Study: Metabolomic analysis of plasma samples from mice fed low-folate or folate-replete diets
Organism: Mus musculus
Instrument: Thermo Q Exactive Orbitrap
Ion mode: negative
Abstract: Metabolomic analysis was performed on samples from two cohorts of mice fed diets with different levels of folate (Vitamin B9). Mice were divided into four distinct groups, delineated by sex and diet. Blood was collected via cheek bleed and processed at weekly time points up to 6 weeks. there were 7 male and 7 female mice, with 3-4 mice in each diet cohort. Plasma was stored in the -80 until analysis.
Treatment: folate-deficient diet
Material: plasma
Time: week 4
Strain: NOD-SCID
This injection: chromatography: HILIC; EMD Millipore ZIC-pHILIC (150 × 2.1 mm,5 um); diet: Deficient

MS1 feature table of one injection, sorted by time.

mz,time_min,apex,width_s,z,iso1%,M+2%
357.892,11.19,4.1e4,12,-,-,-
456.847,11.21,6.3e4,18,-,-,-
260.893,11.21,5.3e4,33,-,-,-
187.109,11.21,4.8e4,12,-,-,-
434.852,11.21,4.2e4,41,-,-,-
418.855,11.21,3.3e4,22,-,-,-
307.152,11.23,1.5e5,12,-,-,-
405.129,11.23,5.2e4,11,-,-,-
293.136,11.23,4.3e4,9,-,-,-
203.068,11.23,3.3e4,11,-,-,-
421.067,11.25,1.1e5,16,-,-,-
396.855,11.25,7.2e4,34,-,-,-
294.907,11.25,6.1e4,32,-,-,-
217.036,11.25,4.9e4,12,-,-,-
380.870,11.25,4.8e4,30,3,107,-
391.869,11.25,3.5e4,25,-,-,-
175.947,11.27,9.3e4,38,-,-,-
136.950,11.27,7.3e4,51,-,-,-
136.962,11.27,5.4e4,74,-,-,-
331.902,11.27,3.9e4,34,-,-,-
434.815,11.27,3.4e4,16,-,-,-
103.999,11.27,3.3e4,47,-,-,-
356.899,11.29,6.1e4,46,-,-,-
278.921,11.29,4.3e4,54,-,-,-
516.814,11.29,3.6e4,15,-,-,-
196.867,11.30,1.7e5,188,-,-,-
390.870,11.30,1.3e5,30,-,-,-
439.098,11.30,6.1e4,13,-,-,-
232.131,11.30,5.9e4,19,-,-,-
294.881,11.32,1.3e5,33,-,-,-
276.896,11.32,1.3e5,38,-,-,-
261.008,11.32,6.8e4,13,-,-,-
238.911,11.32,5.5e4,40,-,-,-
390.955,11.32,5.0e4,14,-,-,-
229.047,11.32,4.4e4,18,-,-,-
416.866,11.32,3.4e4,46,-,-,-
203.104,11.34,9.3e4,9,-,-,-
328.938,11.34,9.2e4,11,-,-,-
289.116,11.34,8.5e4,8,-,-,-
236.911,11.34,7.0e4,39,-,-,-
